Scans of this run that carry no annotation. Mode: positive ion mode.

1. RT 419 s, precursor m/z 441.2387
95.0893:106 105.0733:128 107.0890:226 109.1048:135 123.1191:94 135.1212:139 144.0848:133 149.0993:999 151.0776:102 161.1351:210 163.1507:106 165.0932:292 175.1189:121 189.1286:529 259.1348:94 337.2047:97 439.2724:156

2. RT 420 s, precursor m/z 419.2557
81.0739:110 95.0884:123 109.1045:105 123.1201:146 133.1032:65 151.0807:73 154.0662:70 181.0889:121 191.0729:67 195.1055:125 197.0835:999 198.0856:98 203.1088:79 205.0886:63 208.0725:67 217.0925:69 231.1060:91 235.0969:161 237.1132:63 251.1287:80 263.1324:96 285.1497:69

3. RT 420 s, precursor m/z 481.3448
86.0985:358 97.1058:273 104.1101:358 107.0897:355 149.1007:999 165.0954:990 184.0752:398 187.0372:699 197.0831:294 205.1251:352 317.2499:836 425.3383:273 479.3102:346

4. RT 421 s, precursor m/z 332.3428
91.0583:855 92.0617:59 240.2708:999 241.2744:158

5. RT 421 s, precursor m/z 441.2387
107.0892:256 121.1057:313 123.1210:612 131.0892:357 133.1027:397 135.1181:340 147.1228:404 149.0990:999 149.1340:256 151.0754:488 165.0937:424 189.1286:326 201.1681:306 439.2773:283

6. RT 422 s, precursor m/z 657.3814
81.0375:49 98.9877:421 109.0315:422 117.0944:80 127.0421:201 145.0526:66 155.0134:276 171.0084:224 173.0244:363 183.0042:55 207.0081:999 208.0113:55 225.0194:163 243.0295:422 244.0300:60 245.0440:53 281.0441:507 299.0509:97 317.0648:694 654.8814:133 655.3762:156 655.8762:75

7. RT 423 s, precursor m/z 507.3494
104.1105:64 117.0954:82 119.0879:46 125.0025:76 131.0736:448 147.1233:57 175.1543:44 184.0752:194 189.1188:57 327.1836:47 339.2873:55 371.2959:46 403.2308:41 503.3563:70 504.3611:999 505.3624:294

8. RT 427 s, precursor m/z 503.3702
103.0425:340 109.1026:234 117.0941:232 131.0742:287 153.1282:220 261.1503:234 433.2235:215 451.2782:572 467.2930:787 467.7926:446 500.3536:346 501.3156:547 501.3570:999

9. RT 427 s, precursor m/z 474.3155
103.0809:122 105.0736:125 123.1214:119 147.1167:186 160.0619:214 165.0947:259 166.0978:145 174.0986:136 181.0833:177 189.1278:115 201.0993:186 438.2914:999 438.7961:837 439.2943:274

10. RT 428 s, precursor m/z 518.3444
79.0698:413 99.0837:668 103.0430:861 117.0946:749 163.1176:403 184.0759:749 314.2056:438 375.1994:576 433.2484:663 447.2975:387 482.8070:469 489.3222:652 515.3613:999 516.3683:703

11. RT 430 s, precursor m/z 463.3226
103.0798:55 131.0729:131 151.0784:999 152.0828:90 166.1287:58 191.1110:131 203.1087:54 425.3432:57 460.3354:116 461.2839:66 463.3242:67

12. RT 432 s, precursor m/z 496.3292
98.9868:416 116.0774:190 117.0597:116 155.0140:999 184.0739:133 223.1179:120 494.3215:116

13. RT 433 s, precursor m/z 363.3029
123.0470:999 137.0627:204 149.0624:284 163.0796:214 177.0913:49

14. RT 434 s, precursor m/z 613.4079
81.0739:89 103.0787:172 117.0957:149 131.0739:836 132.0772:166 175.1382:83 319.2281:71 403.2352:56 441.3319:54 577.3765:999 577.8784:751 578.3821:375 578.8790:128 609.3881:54 610.3549:68 611.3594:89 611.4069:96

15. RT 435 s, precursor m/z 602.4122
103.0795:215 115.0793:90 117.0941:131 123.1223:96 131.0739:999 157.1217:52 165.0934:61 169.1055:80 175.1340:53 179.0745:54 189.1178:66 247.2458:107 265.2580:60 283.2661:177 327.1772:65 598.8602:50 599.3658:175 599.8712:128

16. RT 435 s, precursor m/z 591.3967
103.0795:230 117.0951:119 121.1033:55 131.0736:685 132.0778:56 137.0617:74 147.1169:51 175.1355:89 177.0927:69 191.1115:60 201.0999:77 259.1472:87 277.0726:56 277.2220:59 327.1809:54 403.2282:86 526.3387:49 555.3644:999 555.8690:414 556.3670:201 556.8687:53 589.4194:87

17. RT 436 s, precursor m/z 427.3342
151.0786:999 152.0821:109 177.0941:49 191.1093:220 205.1252:96 339.2229:51

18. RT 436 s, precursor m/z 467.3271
149.1003:49 194.1279:61 261.1859:40 317.2470:999 318.2500:153 465.2964:103

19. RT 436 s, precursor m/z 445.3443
135.1192:59 151.0784:999 152.0818:124 153.1299:44 177.0943:49 191.1095:215 205.1256:127

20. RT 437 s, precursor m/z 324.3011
62.0652:132 67.0596:168 79.0590:173 81.0742:580 83.0898:117 91.0583:141 93.0734:270 95.0894:778 105.0739:119 107.0885:168 109.1043:412 119.0894:182 121.1048:174 123.1198:187 133.1043:206 135.1208:143 147.1195:161 161.1349:144 186.2244:999 263.2388:106 306.2815:703 307.2675:267

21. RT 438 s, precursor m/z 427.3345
149.1352:44 151.0785:999 152.0819:133 165.0945:45 177.0967:56 191.1100:171 205.1249:89

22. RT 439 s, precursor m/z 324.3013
62.0657:44 67.0592:65 79.0586:52 81.0742:196 91.0581:51 93.0740:77 95.0896:240 105.0739:41 107.0895:58 109.1048:122 119.0891:47 121.1046:48 133.1044:60 184.2093:96 186.2247:999 187.2285:70 306.2812:186 307.2694:58

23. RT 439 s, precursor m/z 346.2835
123.0823:601 179.1450:999 190.6297:349

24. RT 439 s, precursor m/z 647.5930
245.2296:51 306.2818:52 307.2644:49 324.2918:999 325.2950:252 346.2740:83

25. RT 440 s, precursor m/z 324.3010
81.0742:87 95.0895:93 184.2084:115 186.2244:999 187.2278:73 306.2814:69

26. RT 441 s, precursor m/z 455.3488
115.0403:999 151.0786:52 161.1342:72 165.0961:59 199.1373:121 235.1736:61 305.2203:45 324.2885:95 363.2896:164 364.2921:53 453.2617:123

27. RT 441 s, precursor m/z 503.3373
117.0928:44 131.0730:186 223.1326:43 230.1176:42 362.2340:46 467.3107:999 467.8124:550 468.3153:169 500.3778:71 501.3495:115

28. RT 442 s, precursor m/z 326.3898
81.0740:49 95.0897:75 184.2087:97 186.2245:999 187.2279:142 306.2804:49

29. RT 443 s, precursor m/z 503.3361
117.0730:78 117.0945:76 122.0289:98 131.0754:144 145.1070:114 164.0399:55 173.1341:66 175.1362:62 259.1443:57 438.2860:62 467.3101:999 467.8116:575 468.3132:269 468.8165:65 500.3807:104 501.3679:98

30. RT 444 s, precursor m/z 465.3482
83.0916:368 119.0884:356 135.1180:336 147.1198:396 149.1007:999 165.0932:736 189.1299:631 275.2041:413 294.3145:513 317.2514:332 381.2784:441 427.3612:493 463.3008:465

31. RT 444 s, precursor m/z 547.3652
87.0485:138 103.0435:104 104.1127:202 117.0944:208 184.0753:999 236.0772:164 375.2053:114 487.2720:180 491.2823:101 511.3398:166 545.3477:123

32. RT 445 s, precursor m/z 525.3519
86.1018:71 103.0428:46 104.1106:261 117.0940:48 125.0026:87 131.0738:46 157.1299:44 184.0757:999 341.3125:43 353.3045:44 489.3239:53 489.8206:44 496.3401:108 506.3672:47

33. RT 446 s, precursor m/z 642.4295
103.0787:135 117.0971:87 131.0734:885 132.0766:119 165.0956:236 175.1411:167 177.1167:93 247.1573:79 279.2314:72 319.2242:66 321.2408:84 346.2726:252 347.2756:91 465.3721:91 469.3663:276 470.3666:80 606.3975:999 606.9019:674 607.3986:317 640.4908:72

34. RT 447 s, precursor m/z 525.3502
104.1102:219 117.0548:64 117.0938:73 135.1203:46 184.0770:999 185.0785:99 315.2460:49 331.1761:50 341.3045:53 383.1855:77 447.2587:86 489.3223:53 496.3402:80 496.8380:148 506.3598:69

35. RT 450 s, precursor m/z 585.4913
95.0890:106 109.1053:114 121.1051:80 131.0737:120 135.1192:75 137.1354:67 147.1196:70 161.1360:71 177.1297:74 217.1969:79 235.2080:81 253.2165:149 261.2231:198 262.2276:58 279.2344:999 280.2365:243 297.2447:280 298.2473:61 547.3440:61 567.4573:65 583.3565:269 583.8594:154

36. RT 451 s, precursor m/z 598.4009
87.0486:199 99.0831:110 103.0422:231 103.0780:170 108.0879:130 117.0950:313 118.0921:134 131.0741:381 133.0923:103 157.1262:147 175.1374:424 227.1453:119 233.1761:266 279.2316:213 294.1107:110 337.2542:264 403.3484:156 462.2651:492 463.2679:94 562.3706:999 562.8770:531 563.3799:194

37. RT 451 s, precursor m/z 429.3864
95.0889:105 107.0894:79 109.1047:71 121.1065:46 135.0806:54 135.1202:61 151.0775:136 161.1354:48 163.0776:87 165.0937:999 166.0973:182 203.1877:50 215.1835:89 311.2966:75

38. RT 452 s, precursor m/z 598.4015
87.0482:298 99.0843:239 103.0423:345 108.0899:233 117.0951:999 131.0743:550 137.1092:277 157.1237:231 175.1364:690 233.1761:188 294.1146:203 319.2502:165 337.2547:626 361.1807:222 462.2695:778 463.2745:188 562.3693:995 562.8761:719 563.3733:267 569.3759:590 569.8893:313 595.2856:174

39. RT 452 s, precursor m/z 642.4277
99.0838:580 103.0416:345 108.0892:536 115.0768:375 117.0944:804 131.0725:327 165.0954:334 175.1346:874 176.1355:356 271.1631:305 333.1572:345 365.1907:294 389.2556:298 449.2307:382 469.3663:999 542.2503:298 545.3689:298 607.4083:279 613.4041:613 613.9047:584 614.4155:294 640.4155:309

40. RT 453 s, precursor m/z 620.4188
87.0484:286 103.0433:205 108.0896:261 117.0942:686 157.1240:158 165.0936:145 175.1387:208 233.1784:162 289.9469:148 331.9529:151 393.9678:172 415.9758:197 455.9815:214 463.2515:232 475.9922:229 477.9895:422 540.0109:999 540.9949:138 558.0184:333 584.3813:186 591.3892:261 591.8936:139

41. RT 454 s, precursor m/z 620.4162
103.0448:122 117.0948:425 133.0896:105 157.1063:111 165.0936:951 175.1326:233 233.1725:160 321.2420:120 322.2726:151 331.9545:213 393.9709:162 415.9651:144 455.9834:200 475.9950:205 477.9911:453 540.0061:999 541.0058:128 558.0174:263 584.8834:161 591.3868:142 617.3486:125 617.4249:109

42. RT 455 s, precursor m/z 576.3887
87.0479:751 99.0851:323 101.1008:272 108.0896:384 115.0794:588 117.0934:674 133.0628:285 157.1249:874 175.1352:797 217.1932:294 226.0837:303 233.1763:437 235.2046:514 253.2171:523 276.0663:992 317.1585:279 331.2102:288 375.1993:408 433.2371:329 540.3612:250 547.3648:999 547.8666:683

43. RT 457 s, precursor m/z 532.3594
117.0937:106 175.1380:119 496.3289:999 496.8319:559 497.3418:180

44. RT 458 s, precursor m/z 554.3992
87.0480:357 99.0848:227 108.0912:382 117.0937:606 118.1026:222 145.0882:999 157.1256:444 175.1373:485 313.2735:831 518.3477:246 525.3550:642 526.3529:357 551.3645:249

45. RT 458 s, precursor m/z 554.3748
87.0474:202 99.0851:232 117.0947:456 133.0891:204 145.0896:999 155.0137:178 175.1377:235 313.2750:684 331.1750:193 371.2486:193 525.3531:532 525.8408:174

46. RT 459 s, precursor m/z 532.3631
87.0476:213 117.0945:643 131.0743:143 157.1281:161 175.1370:217 496.3285:999 496.8310:412

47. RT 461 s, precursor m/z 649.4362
99.0828:102 103.0779:97 117.0951:174 131.0735:999 175.0850:98 175.1357:227 247.1540:96 259.1420:116 613.4041:917 613.9072:782 614.4086:328 614.9062:113 646.4065:97 646.4612:148 647.4443:269

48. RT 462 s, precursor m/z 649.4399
87.0493:136 103.0761:149 117.0927:339 131.0723:423 133.0870:166 135.1226:171 175.1342:458 233.1747:133 279.2308:217 611.4146:136 613.4020:999 613.9088:610 614.4047:274 620.9296:187 646.4070:173 647.4409:229

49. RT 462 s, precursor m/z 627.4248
103.0419:131 108.0891:154 117.0961:491 131.0740:568 175.1358:261 233.1746:158 591.3922:999 591.8919:637 592.3930:301 598.4038:153 624.0267:236 625.4114:160

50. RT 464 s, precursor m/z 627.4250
87.0482:222 103.0429:223 103.0802:182 108.0909:336 115.0790:223 117.0941:999 131.0723:391 147.1208:196 157.1219:268 175.1392:533 233.1782:225 263.2390:424 277.2163:260 317.1792:440 335.1919:857 336.1964:199 591.3914:563 591.8882:419 592.3959:267 598.4056:192 624.0361:331 625.4116:289

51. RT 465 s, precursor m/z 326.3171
62.0660:120 67.0602:73 69.0749:154 79.0598:55 81.0743:155 83.0901:210 93.0736:187 95.0889:332 97.0676:66 97.1048:136 98.0644:48 107.0893:227 109.1046:204 121.1045:265 123.1209:62 135.1204:281 149.1358:165 247.2444:66 265.2546:55 308.2967:999 309.2833:553 310.2846:103

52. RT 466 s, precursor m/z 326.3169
62.0658:123 67.0578:87 69.0753:106 79.0579:156 81.0745:251 83.0896:414 93.0733:261 95.0890:425 96.0903:56 97.0671:66 97.1047:210 107.0881:217 109.1040:103 121.1039:320 135.1198:348 149.1364:218 186.2231:116 247.2431:124 265.2566:87 308.2967:999 309.2816:564 310.2836:71

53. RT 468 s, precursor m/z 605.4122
79.0711:77 87.0490:130 99.0844:162 103.0432:101 108.0908:112 115.0780:100 117.0942:336 137.1124:76 157.1270:80 165.0941:999 166.0974:111 175.1365:258 233.1796:85 375.1956:120 431.3924:115 433.2389:75 491.2851:60 576.3815:139 576.8890:108 577.3863:59 602.3885:101 603.4133:90

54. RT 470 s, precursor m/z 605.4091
87.0491:273 99.0854:165 103.0443:268 108.0886:201 115.0783:132 117.0948:429 161.0890:125 165.0939:999 175.1353:168 176.1378:116 233.1766:226 317.1581:125 371.2420:127 375.1948:189 389.2548:107 433.2451:192 491.2785:167 549.3259:106 576.3859:314 576.8959:329 602.3820:143 603.3760:167

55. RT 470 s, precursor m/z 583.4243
87.0496:591 99.0841:591 103.0410:370 108.0894:616 115.0796:510 117.0943:923 135.1193:680 145.0897:786 157.1247:680 175.1359:795 233.1759:374 339.2913:999 389.2079:523 547.3678:412 554.3727:663 581.4152:353

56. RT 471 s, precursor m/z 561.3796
117.0949:312 131.0735:104 133.0881:87 157.1260:100 525.3525:999 525.8533:567 526.3568:323 558.0234:154 558.3483:307 558.6972:137 559.3745:248

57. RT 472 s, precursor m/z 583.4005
87.0483:811 117.0940:883 145.0888:627 187.1530:344 233.1776:376 313.2005:439 339.2892:395 389.2161:895 389.2635:312 505.3004:387 528.0118:332 528.3485:328 554.3698:999 554.8749:795 555.3745:571 563.3531:379

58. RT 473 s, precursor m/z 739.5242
86.1007:561 108.0893:56 116.0742:449 117.0941:62 120.0843:527 175.1357:70 233.1682:210 261.1618:172 263.1418:999 264.1457:160 336.2921:46 346.2749:168 347.2801:53 364.2859:198 376.2210:40 459.3606:855 460.3626:327 477.3709:164 478.3787:50 624.4374:47 737.4885:543 737.9889:395

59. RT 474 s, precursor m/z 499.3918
135.1205:255 278.1845:258 347.2602:578 497.3257:767 497.3663:999

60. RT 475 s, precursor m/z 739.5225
86.1005:296 87.0478:43 108.0892:42 116.0744:213 117.0941:73 120.0846:264 175.1356:68 233.1689:89 261.1616:86 263.1420:378 264.1438:61 346.2766:63 364.2860:80 459.3594:361 460.3624:126 477.3710:44 737.4865:999 737.9887:908

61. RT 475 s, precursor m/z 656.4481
108.0904:177 117.0943:414 131.0733:449 175.1350:299 233.1736:169 596.3931:185 620.4130:999 620.9142:661 621.4143:389 627.9287:157

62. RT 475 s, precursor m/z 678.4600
87.0480:219 99.0840:210 108.0878:156 117.0953:999 131.0707:306 137.1098:314 157.1265:204 175.1353:611 233.1795:394 389.2542:195 447.2898:150 642.4219:424 642.9299:143 643.4396:167 649.9437:188 675.4396:258 676.4128:238

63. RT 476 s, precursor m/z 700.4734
87.0477:379 99.0851:170 103.0427:314 108.0900:382 115.0782:251 117.0951:999 118.0979:173 131.0726:182 133.0903:213 137.1105:454 157.1256:322 175.1365:673 176.1374:181 184.0757:303 186.1232:214 279.2374:235 291.2194:178 313.1980:207 389.2506:176 391.1963:235 671.4434:307 671.9412:172

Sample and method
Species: Mus musculus
Mass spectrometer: impact
Sample: treatment: uninfected control; infection phase: post; latitude and longitude as deposited: 32.84 N, 117.26 W; health: healthy; method: LC-MS C18 positive ESI, maXis Impact; extract: 50% methanol; time: day 10 post-infection; material: feces
Keywords: Chagas, fecal, Trypanosoma cruzi
